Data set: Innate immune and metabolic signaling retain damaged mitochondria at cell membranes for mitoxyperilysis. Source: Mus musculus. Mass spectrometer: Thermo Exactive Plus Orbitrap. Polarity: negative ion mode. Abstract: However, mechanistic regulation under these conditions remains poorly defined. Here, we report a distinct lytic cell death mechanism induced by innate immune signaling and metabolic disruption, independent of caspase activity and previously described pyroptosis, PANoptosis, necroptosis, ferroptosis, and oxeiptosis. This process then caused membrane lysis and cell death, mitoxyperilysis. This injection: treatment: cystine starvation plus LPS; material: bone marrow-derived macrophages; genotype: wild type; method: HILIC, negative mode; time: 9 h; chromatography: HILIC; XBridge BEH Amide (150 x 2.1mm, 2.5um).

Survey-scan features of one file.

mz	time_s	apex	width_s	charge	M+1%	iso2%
416.1281	767	1.6e5	15	-	-	-
350.1506	767	5.9e4	15	-	-	-
258.9205	767	4.4e4	46	-	-	-
496.2673	770	1.4e5	12	1	25	-
625.3372	770	6.2e4	15	-	-	-
520.2674	770	4.0e4	19	-	-	-
621.3060	772	3.7e5	10	1	29	-
279.1016	772	1.7e5	24	-	-	-
137.0355	772	1.6e5	24	-	-	-
158.0336	772	1.3e5	24	-	-	-
623.3225	772	6.1e4	12	-	-	-
146.0822	775	3.2e5	34	-	-	-
88.0402	775	1.5e5	34	-	-	-
298.0695	775	1.1e5	17	1	19	-
219.1009	775	9.9e4	15	-	-	-
322.0768	775	9.1e4	17	-	-	-
643.2898	775	8.0e4	7	-	-	-
194.0457	775	8.0e4	17	-	-	-
425.1380	775	7.0e4	10	-	-	-
197.0759	775	6.9e4	22	-	-	-
71.0134	775	5.6e4	7	-	-	-
252.0873	775	4.9e4	17	-	-	-
585.3409	777	7.6e5	10	1	30	-
114.0308	777	6.5e5	19	-	-	-
193.0132	777	6.4e5	22	1	4	26
97.0042	777	4.0e5	24	-	-	-
494.2517	777	1.0e5	12	1	33	-
140.0101	777	8.5e4	24	-	-	-
296.0996	777	5.2e4	22	-	-	-
389.1615	777	4.4e4	10	-	-	-
585.3045	780	1.2e5	7	-	-	-
201.0534	780	1.1e5	32	-	-	-
465.1808	780	7.8e4	10	-	-	-
501.1570	780	3.8e4	12	-	-	-
316.1664	782	4.4e5	15	1	16	-
583.3251	782	4.4e5	10	1	34	-
290.0877	782	1.8e5	15	1	13	-
352.1431	782	6.1e4	17	-	-	-
330.9185	782	5.1e4	49	-	-	-
332.0763	782	5.1e4	29	-	-	-
595.2887	784	1.4e5	12	1	29	-
340.2239	784	6.7e4	27	-	-	-
326.0643	784	4.3e4	12	-	-	-
571.2889	787	5.7e5	10	1	24	-
259.1294	787	3.0e5	15	1	10	-
264.0566	787	8.6e4	27	-	-	-
224.0596	787	7.5e4	17	-	-	-
669.4874	787	6.5e4	10	1	42	53
633.5115	787	5.1e4	10	-	-	-
139.9845	789	7.4e5	29	-	-	-
557.3097	789	3.7e5	10	-	-	-
411.1073	789	3.0e5	12	1	20	31
241.1191	789	2.0e5	12	1	13	-
313.1320	789	1.4e5	20	1	17	37
682.3117	789	6.1e4	12	-	-	-
141.9802	789	4.6e4	19	-	-	-
144.0301	789	3.8e4	17	-	-	-
263.1397	792	8.2e5	31	-	-	-
569.2731	792	7.7e4	10	-	-	-
344.1824	792	4.6e4	10	-	-	-
133.0505	794	3.8e4	10	-	-	-
163.8393	797	7.8e5	39	-	-	-
499.3064	797	2.3e5	7	-	-	-
305.1171	797	3.8e4	17	-	-	-
526.1639	799	1.3e5	14	-	-	-
130.0508	799	1.1e5	24	-	-	-
840.0071	799	6.3e4	7	-	-	-
694.0034	799	5.0e4	19	-	-	-
279.1476	801	6.4e5	26	1	10	38
293.1137	801	2.8e5	10	-	-	-
267.1171	801	1.6e5	19	-	-	-
229.0482	801	9.5e4	29	-	-	-
123.9492	801	7.4e4	22	-	-	-
695.3350	801	7.2e4	33	-	-	-
836.0130	801	6.7e4	24	1	36	-
233.0600	801	6.6e4	17	-	-	-
205.0171	801	5.8e4	56	-	-	-
462.9877	801	5.1e4	19	-	-	-
226.0308	801	4.6e4	36	-	-	-
331.0886	801	4.6e4	12	-	-	-
697.3324	801	4.5e4	24	-	-	-
356.0934	801	4.5e4	14	-	-	-
248.9787	801	4.3e4	21	-	-	-
304.0470	804	6.4e5	31	-	-	-
295.1117	804	5.7e5	24	1	13	-
262.0595	804	2.9e5	29	-	-	-
108.0199	804	2.0e5	10	-	-	-
134.0230	804	1.9e5	19	-	-	-
571.1310	804	1.3e5	14	-	-	-
166.9836	804	1.3e5	43	-	-	-
363.0611	804	1.3e5	12	-	-	-
148.8636	804	1.2e5	27	-	-	-
275.1027	804	9.9e4	14	-	-	-
215.0326	804	9.8e4	26	-	-	-
244.1682	804	7.4e4	24	-	-	-
365.0908	804	7.0e4	17	-	-	-
266.9789	804	6.9e4	14	-	-	-
366.1589	806	3.6e5	26	1	14	-
233.1544	806	1.3e5	285	-	-	-
65.0139	806	9.5e4	14	-	-	-
